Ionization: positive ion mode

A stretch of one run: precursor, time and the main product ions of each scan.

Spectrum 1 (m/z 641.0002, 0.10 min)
(602.0213 : 100.00)

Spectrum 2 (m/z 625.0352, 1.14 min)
(540.0061 : 10.72);(622.0287 : 100.00);(623.0316 : 17.27)

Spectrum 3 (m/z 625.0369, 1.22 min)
(477.9901 : 4.24);(540.0062 : 11.35);(622.0291 : 100.00);(623.0321 : 17.70)

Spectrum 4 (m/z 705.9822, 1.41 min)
(602.0227 : 16.66);(603.0251 : 5.68);(622.0272 : 5.31);(644.0107 : 100.00);(645.0141 : 11.71);(685.9585 : 6.40);(705.9806 : 37.55)

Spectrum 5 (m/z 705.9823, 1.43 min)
(602.0156 : 11.52);(622.0303 : 6.02);(644.0107 : 100.00);(645.0127 : 11.55);(685.9773 : 4.77);(705.9780 : 18.23)

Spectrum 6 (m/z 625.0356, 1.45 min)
(477.9895 : 4.53);(540.0061 : 11.37);(622.0289 : 100.00);(623.0321 : 17.70)

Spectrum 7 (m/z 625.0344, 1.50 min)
(477.9898 : 4.19);(540.0063 : 11.17);(622.0287 : 100.00);(623.0319 : 16.94)

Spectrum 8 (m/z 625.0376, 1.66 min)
(477.9897 : 4.19);(540.0063 : 10.93);(622.0291 : 100.00);(623.0319 : 17.64)

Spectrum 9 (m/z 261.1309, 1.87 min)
(131.0020 : 13.92);(168.9771 : 4.04);(261.1307 : 100.00)

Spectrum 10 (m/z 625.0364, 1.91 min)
(477.9897 : 4.59);(540.0057 : 11.16);(558.0156 : 4.02);(622.0289 : 100.00);(623.0318 : 17.13)

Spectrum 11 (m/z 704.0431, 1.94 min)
(602.0226 : 15.50);(622.0377 : 4.38);(644.0112 : 100.00);(645.0095 : 17.86)

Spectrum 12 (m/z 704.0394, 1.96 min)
(84.9606 : 5.58);(582.0229 : 4.78);(602.0194 : 25.37);(622.0222 : 6.94);(644.0106 : 100.00);(645.0181 : 17.24);(646.0103 : 4.50);(685.9764 : 6.09)

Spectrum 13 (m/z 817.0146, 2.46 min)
(205.0484 : 4.57);(221.0201 : 8.63);(236.0309 : 5.25);(238.9850 : 11.85);(240.9824 : 5.15);(418.1498 : 5.30);(419.0045 : 100.00);(420.0065 : 9.25);(421.0037 : 78.27);(422.0029 : 13.67);(422.9999 : 32.84);(423.9955 : 4.52);(563.1428 : 4.89)

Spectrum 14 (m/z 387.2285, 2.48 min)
(126.0908 : 5.81);(162.0914 : 6.12);(180.1024 : 74.56);(181.1046 : 10.60);(202.1235 : 4.83);(244.1345 : 7.26);(262.1437 : 100.00);(263.1476 : 13.79);(273.1221 : 4.52)

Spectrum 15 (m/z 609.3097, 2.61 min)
(89.0608 : 4.19);(131.0710 : 0.60);(133.0853 : 9.47);(134.0878 : 0.58);(175.0974 : 0.57);(177.1113 : 3.45);(221.1395 : 0.85);(591.3560 : 1.59);(592.3566 : 0.52);(606.2798 : 0.64);(607.2313 : 0.68);(607.2949 : 0.62);(609.3090 : 100.00)

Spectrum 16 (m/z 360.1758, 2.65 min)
(99.0429 : 12.87);(107.0486 : 8.20);(111.0426 : 10.45);(120.0803 : 15.43);(129.0556 : 7.48);(145.0522 : 8.60);(146.0610 : 8.28);(151.0376 : 16.64);(156.0104 : 12.78);(169.0990 : 9.16);(190.0906 : 8.12);(192.0783 : 8.04);(195.9757 : 10.77);(202.1076 : 9.33);(203.1153 : 8.04);(216.1207 : 9.89);(287.1495 : 7.64);(297.1159 : 10.85);(312.1216 : 11.74);(335.6551 : 8.12);(340.1136 : 8.20);(340.1570 : 13.59);(340.9795 : 8.60);(357.6697 : 7.96);(358.1606 : 8.44);(358.1941 : 10.53);(358.2374 : 8.20);(360.1754 : 100.00)

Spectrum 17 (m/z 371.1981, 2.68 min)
(119.0497 : 6.53);(147.0439 : 100.00);(148.0473 : 15.81);(151.0394 : 20.14);(163.1235 : 7.22);(204.1018 : 72.46);(205.1054 : 8.83);(206.1645 : 9.55);(226.0442 : 5.58)

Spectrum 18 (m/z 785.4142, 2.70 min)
(89.0594 : 1.07);(133.0838 : 2.11);(177.1116 : 1.35);(183.1463 : 0.72);(185.0892 : 0.87);(600.2979 : 0.80);(783.3165 : 0.72);(785.4144 : 100.00)

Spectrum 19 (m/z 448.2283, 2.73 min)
(83.0503 : 5.44);(89.0600 : 8.99);(99.0439 : 2.94);(111.0417 : 3.18);(122.0659 : 3.73);(126.0916 : 3.65);(133.0856 : 5.58);(136.0784 : 3.91);(144.0785 : 6.15);(145.0185 : 3.57);(147.0434 : 4.22);(151.0377 : 4.90);(180.1031 : 7.64);(227.1028 : 2.87);(265.0731 : 2.84);(277.0866 : 2.84);(285.1259 : 3.52);(301.1578 : 3.86);(302.1524 : 4.77);(320.1660 : 7.09);(325.1117 : 3.81);(353.1855 : 4.79);(357.1830 : 2.81);(445.2219 : 6.70);(445.2541 : 8.23);(445.7190 : 4.30);(446.2560 : 4.06);(448.2285 : 100.00)

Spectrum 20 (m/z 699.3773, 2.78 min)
(89.0604 : 2.60);(133.0856 : 3.34);(155.0703 : 0.59);(177.1118 : 1.34);(261.1285 : 0.61);(305.1587 : 0.71);(349.1831 : 0.93);(393.2081 : 0.98);(437.2339 : 1.22);(481.2598 : 1.01);(525.2913 : 0.62);(696.3676 : 7.82);(696.8714 : 5.85);(697.3693 : 3.74);(697.8659 : 1.23);(699.3767 : 100.00)

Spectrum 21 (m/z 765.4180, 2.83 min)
(87.0435 : 0.90);(89.0608 : 3.87);(129.1021 : 0.82);(131.0716 : 0.81);(133.0871 : 7.56);(151.0401 : 1.03);(155.0719 : 1.18);(167.0775 : 1.00);(175.0984 : 1.56);(177.1126 : 3.18);(185.0895 : 0.97);(287.1475 : 0.86);(305.1571 : 0.94);(343.1557 : 0.98);(349.1760 : 1.00);(371.2249 : 0.81);(383.1477 : 0.82);(393.2114 : 0.96);(419.2255 : 0.79);(437.2373 : 1.15);(481.2592 : 1.05);(525.2893 : 1.03);(613.3371 : 1.08);(762.4122 : 8.17);(762.9070 : 6.25);(763.4022 : 2.79);(763.9155 : 1.36);(765.4166 : 100.00)

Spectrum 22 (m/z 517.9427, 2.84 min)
(133.0887 : 13.88);(147.0443 : 19.64);(150.0941 : 12.70);(151.0376 : 39.59);(168.0662 : 16.39);(180.1008 : 47.55);(207.0560 : 12.70);(211.1436 : 12.70);(216.1073 : 14.48);(231.1241 : 12.26);(261.1261 : 19.05);(293.0699 : 15.66);(305.1542 : 19.34);(335.1048 : 13.29);(343.1527 : 31.15);(393.2124 : 20.67);(424.1978 : 12.26);(437.2390 : 21.57);(438.1666 : 12.26);(481.2631 : 39.86);(482.2721 : 15.36);(515.2491 : 14.33);(515.2926 : 20.38);(515.3371 : 12.55);(515.9389 : 40.60);(516.2223 : 11.96);(516.2710 : 40.03);(517.9367 : 100.00)

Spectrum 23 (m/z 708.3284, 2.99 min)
(151.0381 : 28.37);(396.1802 : 21.01);(397.1854 : 5.43);(410.2001 : 13.02);(411.1985 : 5.27);(467.2526 : 7.37);(611.2735 : 7.97);(613.2915 : 100.00);(614.2933 : 44.04);(615.2960 : 9.60);(708.3316 : 28.22)

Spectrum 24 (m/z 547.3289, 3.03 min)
(126.0922 : 7.35);(147.0407 : 4.93);(151.0407 : 6.59);(233.0788 : 5.85);(253.1349 : 4.61);(271.1448 : 7.97);(272.1500 : 34.59);(273.1582 : 6.17);(297.1594 : 26.54);(298.1683 : 100.00);(299.1721 : 31.91);(368.1201 : 8.00);(379.1149 : 8.41);(385.1049 : 7.10);(404.1921 : 6.46);(420.2285 : 41.80);(421.2342 : 6.56);(422.2418 : 29.64);(423.2496 : 14.93);(545.3116 : 28.61)

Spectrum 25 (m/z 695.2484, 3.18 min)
(137.0595 : 16.35);(151.0386 : 100.00);(152.0419 : 10.05);(193.0496 : 8.67);(211.0600 : 6.76);(259.0963 : 13.34);(262.1075 : 5.96);(277.0896 : 4.10);(280.1192 : 4.80);(309.1125 : 11.60);(321.1141 : 4.45);(471.1443 : 11.80);(472.1450 : 5.05);(483.1779 : 4.05)

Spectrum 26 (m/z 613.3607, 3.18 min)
(180.1020 : 100.00);(181.1056 : 15.72);(305.1869 : 7.15);(610.1758 : 10.77);(611.1790 : 7.69)

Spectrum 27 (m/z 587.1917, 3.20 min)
(137.0594 : 26.64);(147.0440 : 6.20);(151.0392 : 100.00);(152.0418 : 8.53);(175.0395 : 19.08);(199.0396 : 8.71);(231.0652 : 31.15);(257.0823 : 9.67);(265.0863 : 7.39);(283.0980 : 8.48);(297.1173 : 14.79);(311.0905 : 6.13);(321.1114 : 7.12);(339.0862 : 10.71);(341.1046 : 8.40);(391.1179 : 7.88);(401.1388 : 8.04);(417.1325 : 8.11);(419.1497 : 8.17);(429.1295 : 8.24);(462.2000 : 9.25);(463.1361 : 10.93);(464.2193 : 42.16);(465.2245 : 8.04);(466.2287 : 10.30);(553.1842 : 7.66);(558.0135 : 14.47);(587.1917 : 9.07)

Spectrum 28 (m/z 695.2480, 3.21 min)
(137.0604 : 13.81);(151.0390 : 100.00);(152.0428 : 7.35);(175.0765 : 5.09);(193.0504 : 6.99);(211.0613 : 5.54);(259.0962 : 13.59);(262.1065 : 9.38);(277.0887 : 4.94);(307.0965 : 4.06);(309.1120 : 6.64);(471.1437 : 8.65);(483.1840 : 5.27)

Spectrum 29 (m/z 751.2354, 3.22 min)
(129.0570 : 5.90);(137.0573 : 6.10);(151.0390 : 26.32);(217.0450 : 10.93);(351.1224 : 6.10);(379.1137 : 14.44);(381.1302 : 6.56);(382.1283 : 5.70);(393.1298 : 13.18);(393.2988 : 8.22);(395.1112 : 42.55);(395.2867 : 10.07);(396.1185 : 8.88);(397.1222 : 26.83);(397.1855 : 7.56);(539.1721 : 8.22);(558.2125 : 6.36);(597.1717 : 6.82);(645.1621 : 5.96);(656.2925 : 6.43);(697.2352 : 6.03);(719.2164 : 14.05);(720.2239 : 8.81);(721.2277 : 6.76);(733.2346 : 9.61);(748.2104 : 11.73);(749.2158 : 100.00);(751.2333 : 96.24)

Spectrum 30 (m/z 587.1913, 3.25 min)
(137.0601 : 22.27);(151.0385 : 100.00);(152.0420 : 7.61);(175.0377 : 5.46);(187.0761 : 4.34);(189.0538 : 4.20);(199.0388 : 4.97);(203.0695 : 4.20);(231.0647 : 19.12);(257.0815 : 5.91);(259.0950 : 6.08);(265.0880 : 4.12);(281.0800 : 5.86);(283.0951 : 7.39);(297.1136 : 14.17);(311.0901 : 4.91);(321.1093 : 7.50);(339.0892 : 5.64);(401.1399 : 4.65);(417.1346 : 7.67);(419.1451 : 4.37);(429.1325 : 5.97);(464.2190 : 5.58);(558.0154 : 5.25)
